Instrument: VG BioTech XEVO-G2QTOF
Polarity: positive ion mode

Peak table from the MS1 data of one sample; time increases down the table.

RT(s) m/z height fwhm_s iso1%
435 182.983 1.4e2 3 -
435 130.009 2.2e2 5 -
435 113.015 1.8e2 3 -
436 648.221 2.6e2 2 -
436 199.170 2.5e2 4 -
436 143.035 1.2e2 5 -
437 171.137 1.3e2 4 -
437 171.145 1.5e2 5 -
438 186.954 1.9e2 5 -
438 251.141 1.4e2 3 -
438 149.135 1.3e2 3 -
438 182.985 1.3e2 3 -
438 182.963 1.4e2 7 -
438 251.206 1.3e2 5 -
438 253.219 1.8e2 3 -
438 204.135 1.5e2 2 -
439 190.959 1.6e2 2 -
439 267.196 1.2e2 2 -
439 110.022 2.1e2 1 -
439 153.123 1.7e2 3 -
439 228.266 2.5e2 2 -
439 188.957 1.9e2 8 -
439 171.150 1.4e2 1 -
440 130.967 2.2e2 2 -
440 499.228 1.5e2 2 -
440 131.533 1.3e2 1 -
440 184.984 4.7e2 7 -
440 130.046 1.4e2 2 -
440 441.295 1.3e2 2 -
440 158.966 2.4e2 2 -
440 147.928 1.3e2 5 -
440 186.979 1.3e2 2 -
440 295.229 1.3e2 2 -
440 671.349 1.7e2 2 -
440 147.931 1.5e2 5 -
441 158.001 4.1e2 3 -
441 111.521 3.5e2 7 -
441 130.007 3.1e2 3 -
441 527.180 1.2e2 2 -
441 163.146 1.2e2 6 -
441 158.958 4.2e2 3 -
441 195.994 1.9e2 1 -
441 449.104 2.9e2 4 -
441 199.168 2.2e2 4 -
441 223.991 1.8e2 3 -
442 186.982 2.6e2 2 -
442 131.531 1.4e2 2 -
442 102.013 1.6e2 1 -
442 171.141 1.4e2 3 -
442 648.201 2.3e2 2 -
442 130.011 2.2e2 2 -
442 153.127 2.6e2 2 -
442 185.155 1.4e2 3 -
443 110.020 2.9e2 3 -
443 112.520 2.4e2 2 -
443 158.002 4.2e2 20 -
443 130.049 1.2e2 3 -
443 295.225 1.2e2 2 -
443 211.169 1.2e2 3 -
443 648.216 2.7e2 1 -
443 527.189 2.2e2 1 -
443 190.959 1.5e2 3 -
443 182.983 1.2e2 2 -
443 90.507 3.7e2 3 -
443 141.986 1.5e2 2 -
444 531.200 2.5e2 5 -
444 691.380 1.2e2 1 -
444 527.199 4.7e2 6 -
444 253.219 1.5e2 3 -
444 169.977 1.4e2 5 -
444 355.104 2.2e2 7 -
444 532.206 1.7e2 2 -
444 195.997 1.2e2 3 -
444 113.016 2.2e2 1 -
444 156.993 1.8e2 1 -
444 171.994 1.3e2 4 -
444 293.213 1.2e2 4 -
445 184.984 4.3e2 4 -
445 531.208 3.0e2 5 -
445 635.312 2.1e2 3 -
445 269.207 1.4e2 6 -
445 509.176 1.2e2 1 -
445 449.108 3.3e2 3 -
445 528.199 2.2e2 5 -
445 186.981 1.6e2 3 -
446 182.985 2.2e2 4 -
446 94.044 1.3e2 5 -
447 158.962 5.5e2 10 -
447 527.187 5.5e2 3 -
447 539.264 2.3e2 4 -
447 181.157 1.4e2 4 -
447 527.211 1.2e2 3 -
447 130.965 2.1e2 7 -
448 223.098 2.6e2 2 -
448 251.203 1.5e2 5 -
449 512.301 3.8e2 4 -
449 513.304 2.5e2 3 -
449 520.253 2.1e2 4 -
449 147.931 2.0e2 2 -
449 149.930 1.3e2 6 -
449 223.093 1.3e2 6 -
449 506.199 1.2e2 2 -
450 421.279 4.3e2 2 -
450 186.955 1.8e2 3 -
450 178.060 1.8e2 3 -
450 160.097 1.4e2 9 -
450 537.234 3.1e2 3 -
450 421.269 3.3e2 4 -
450 425.136 1.8e2 3 -
450 484.255 1.6e2 2 -
450 513.298 1.6e2 1 -
450 199.169 1.5e2 2 -
451 188.957 2.3e2 6 -
451 393.278 1.6e2 4 -
451 90.510 1.6e2 1 -
451 355.099 1.5e2 2 -
451 509.177 1.3e2 2 -
451 387.172 2.1e2 2 -
451 451.234 1.4e2 2 -
451 156.994 1.2e2 2 -
451 387.181 3.1e2 2 -
451 112.519 1.9e2 4 -
452 148.060 1.4e2 9 -
452 505.205 1.2e2 1 -
452 199.167 1.7e2 1 -
452 94.044 1.4e2 1 -
452 295.230 1.3e2 2 -
452 157.998 2.7e2 2 -
452 153.124 1.5e2 3 -
452 648.213 2.7e2 2 -
452 188.953 1.4e2 3 -
453 113.016 2.3e2 2 -
453 91.503 1.9e2 2 -
453 519.247 2.9e2 1 -
453 143.038 2.3e2 2 -
453 317.289 1.7e2 3 -
453 186.962 1.4e2 3 -
453 449.110 2.7e2 3 -
453 251.138 1.4e2 1 -
453 185.152 1.8e2 4 -
454 519.232 1.5e2 2 -
454 224.163 1.3e2 1 -
454 171.148 1.4e2 2 -
454 527.190 1.2e2 4 -
454 147.930 2.2e2 3 -
454 537.246 1.2e2 2 -
455 158.960 3.9e2 14 -
455 153.128 2.3e2 5 -
455 131.533 1.6e2 6 -
455 186.954 1.5e2 4 -
455 111.521 3.5e2 5 -
455 182.961 1.4e2 2 -
455 281.244 1.4e2 5 -
455 91.503 2.1e2 3 -
455 509.177 1.2e2 2 -
457 185.155 1.4e2 4 -
457 251.194 1.3e2 3 -
457 94.044 1.5e2 3 -
457 171.140 1.3e2 4 -
457 139.988 3.9e2 2 -
457 130.965 2.2e2 4 -
457 154.990 1.3e2 1 -
458 213.189 1.4e2 2 -
458 251.137 1.2e2 2 -
458 130.006 2.2e2 6 -
458 148.058 1.7e2 2 -
458 113.016 3.1e2 2 -
458 648.220 2.1e2 1 -
458 149.929 1.9e2 1 -
458 158.005 2.9e2 4 -
458 199.173 1.5e2 2 -
459 186.958 1.7e2 2 -
459 147.929 1.6e2 1 -
459 158.983 1.5e2 3 -
459 242.280 1.8e2 5 -
459 648.199 2.7e2 2 19
459 295.228 2.3e2 3 -
459 177.055 1.4e2 2 -
460 527.190 1.8e2 3 -
460 355.109 1.5e2 3 -
460 171.135 1.4e2 3 -
460 184.987 4.7e2 6 -
460 509.181 1.6e2 4 -
460 253.216 1.3e2 2 -
461 190.956 1.9e2 9 -
461 102.034 1.2e2 2 -
461 211.168 1.5e2 3 -
461 139.988 3.2e2 2 -
461 269.209 2.9e2 7 -
461 163.036 2.6e2 3 -
461 1000.316 1.4e2 5 -
461 534.224 1.3e2 7 -
462 533.214 2.8e2 8 -
462 195.993 1.5e2 7 -
462 309.117 1.4e2 6 -
463 345.598 5.2e2 6 -
463 172.168 3.6e2 6 -
463 1049.841 3.4e2 5 -
463 608.151 2.6e2 5 -
463 324.086 1.9e2 7 -
463 347.102 1.3e2 6 -
463 580.173 1.3e2 5 -
463 554.241 1.2e2 6 -
464 316.101 5.6e2 7 42
464 345.603 5.5e2 5 -
464 1059.350 4.6e2 6 -
464 556.257 3.9e2 5 -
464 543.194 2.0e2 7 -
464 147.928 1.8e2 5 -
464 593.108 1.7e2 6 -
464 327.083 1.6e2 6 -
464 113.018 1.6e2 6 -
464 538.154 1.3e2 5 -
466 308.113 5.2e2 5 61
466 528.238 3.3e2 7 -
466 305.574 2.9e2 6 32
466 529.222 2.4e2 7 -
467 184.982 3.2e2 14 -
467 326.077 2.9e2 7 -
467 90.510 1.4e2 9 -
467 467.247 2.8e2 5 -
467 495.242 1.5e2 4 -
468 102.032 1.7e2 8 -
468 184.986 3.5e2 7 -
469 449.106 2.7e2 18 -
469 130.050 1.7e2 5 -
469 185.153 1.4e2 9 -
469 156.991 1.5e2 7 -
469 141.981 1.4e2 3 -
470 549.155 2.3e2 1 -
470 648.206 2.0e2 8 -
470 527.185 1.7e2 2 -
470 182.959 1.4e2 8 -
470 163.039 4.1e2 21 -
470 139.986 3.5e2 3 -
470 130.967 2.2e2 2 -
470 195.992 2.0e2 1 -
470 184.978 1.6e2 5 -
470 130.006 1.4e2 2 -
470 269.207 1.3e2 1 -
470 186.981 2.3e2 5 -
471 111.522 3.0e2 4 -
471 149.930 2.5e2 8 -
471 537.242 1.2e2 3 -
471 223.987 1.4e2 2 -
472 648.228 1.2e2 3 -
472 648.220 2.3e2 4 -
472 188.957 1.4e2 7 -
473 130.011 1.5e2 5 -
473 148.061 1.3e2 5 -
473 190.957 2.0e2 8 -
473 269.211 1.9e2 5 -
473 151.034 1.5e2 4 -
473 139.992 1.6e2 4 -
475 158.000 4.0e2 7 -
475 112.519 2.5e2 4 -
475 648.209 2.4e2 6 -
475 156.989 2.1e2 3 -
475 184.982 3.1e2 3 -
475 110.019 3.0e2 3 -
475 163.038 3.4e2 6 -
475 281.240 2.1e2 3 -
475 153.126 1.7e2 3 -
475 148.056 1.3e2 4 -
475 253.216 1.3e2 4 -
476 114.017 1.3e2 1 -
476 449.105 3.8e2 5 -
476 113.018 3.0e2 3 -
476 130.007 2.2e2 5 -
476 186.981 2.1e2 5 -
476 130.003 1.2e2 4 -
476 102.034 1.2e2 6 -
477 158.961 4.6e2 19 -
477 156.992 1.9e2 2 -
477 140.995 1.4e2 6 -
477 94.044 1.3e2 1 -
477 130.049 1.6e2 4 -
477 295.231 1.4e2 3 -
477 353.086 1.2e2 3 -
477 527.190 2.6e2 3 -
477 91.506 1.9e2 3 -
477 355.100 1.4e2 2 -
478 171.144 1.7e2 1 -
478 149.933 1.5e2 2 -
478 195.995 2.1e2 2 -
478 184.987 5.9e2 4 -
478 91.502 2.1e2 2 -
478 297.237 1.5e2 1 -
478 131.533 1.5e2 4 -
478 190.956 1.4e2 2 -
479 109.101 1.2e2 2 -
479 113.014 2.3e2 1 -
479 101.073 1.4e2 3 -
479 148.058 1.3e2 2 -
480 223.986 1.7e2 3 -
480 293.210 1.2e2 4 -
480 188.955 1.8e2 2 -
480 449.112 3.8e2 2 -
480 139.987 4.2e2 2 -
480 110.021 3.2e2 2 -
481 163.041 4.7e2 2 -
481 186.980 2.1e2 5 -
481 251.203 1.6e2 5 -
481 281.241 1.3e2 2 -
481 495.235 2.0e2 4 -
481 102.032 1.5e2 6 -
481 527.182 1.4e2 3 -
482 297.242 1.5e2 4 -
482 111.522 5.6e2 2 -
482 113.017 3.2e2 2 -
482 511.196 2.7e2 1 -
482 140.993 1.9e2 2 -
482 163.038 4.2e2 1 -
482 111.517 1.8e2 2 -
482 158.000 2.2e2 4 -
482 186.955 1.6e2 7 -
482 495.250 1.3e2 3 -
483 149.929 1.5e2 3 -
483 147.930 2.1e2 7 -
483 142.122 1.5e2 4 -
483 165.981 1.3e2 3 -
483 91.504 2.3e2 3 -
484 281.248 4.6e2 3 -
484 648.207 2.8e2 2 -
484 223.987 2.1e2 3 -
484 213.186 2.1e2 4 -
484 511.194 1.9e2 5 -
485 130.966 1.7e2 2 -
485 171.146 1.7e2 4 -
485 190.958 1.6e2 4 -
485 199.170 1.9e2 6 -
485 141.983 1.2e2 3 -
486 648.228 1.3e2 6 -
486 156.990 2.3e2 8 -
486 153.127 2.2e2 4 -
486 130.006 2.1e2 7 -
486 184.084 1.8e2 4 -
486 547.209 1.3e2 2 -
486 147.932 1.6e2 2 -
487 431.221 2.3e2 1 -
487 129.128 2.1e2 4 -
487 184.983 5.0e2 3 -
487 449.114 3.3e2 2 -
487 90.504 4.8e2 1 -
487 293.212 1.2e2 2 -
487 295.225 1.9e2 11 -
487 130.008 1.8e2 2 -
487 149.930 1.5e2 2 -
488 158.003 4.5e2 10 -
488 648.201 2.3e2 2 -
488 154.988 1.7e2 2 -
488 130.967 1.5e2 1 -
488 281.247 3.0e2 4 -
488 112.519 2.7e2 5 -
488 188.958 2.4e2 4 -
488 169.978 1.3e2 1 -
489 90.508 2.2e2 1 -
489 148.060 1.7e2 5 -
489 527.185 1.7e2 2 -
489 251.206 1.4e2 3 -
489 186.982 2.3e2 4 -
489 199.166 1.3e2 2 -
489 195.989 1.2e2 2 -
490 139.986 3.5e2 8 -
490 355.101 1.8e2 4 -
490 147.932 2.1e2 2 -
490 141.986 1.3e2 2 -
491 163.040 4.4e2 1 -
491 141.982 1.9e2 3 -
491 110.019 3.1e2 2 -
491 186.955 1.9e2 3 -
491 140.993 1.9e2 1 -
491 90.508 4.1e2 1 -
491 163.037 4.7e2 2 -
491 223.987 2.1e2 4 -
491 143.037 1.7e2 2 -
492 190.960 1.7e2 1 -
492 114.014 1.4e2 1 -
492 648.202 1.6e2 2 -
492 131.534 1.5e2 3 -
492 297.239 1.5e2 3 -
493 190.956 1.9e2 3 -
493 147.074 1.5e2 1 -
493 450.106 1.2e2 1 -
493 223.994 2.0e2 3 -
493 126.971 1.3e2 3 -
494 186.953 1.6e2 6 -
494 281.240 2.2e2 5 -
494 167.141 1.2e2 3 -
494 353.084 1.2e2 3 -
494 184.985 5.5e2 3 -
494 91.502 2.2e2 4 -
494 281.255 2.0e2 3 -
494 147.930 1.6e2 4 -
494 141.986 1.5e2 3 -
495 449.107 2.8e2 9 -
495 602.270 2.7e2 4 -
495 130.050 1.9e2 3 -
496 602.281 2.2e2 2 -
496 163.037 3.0e2 3 -
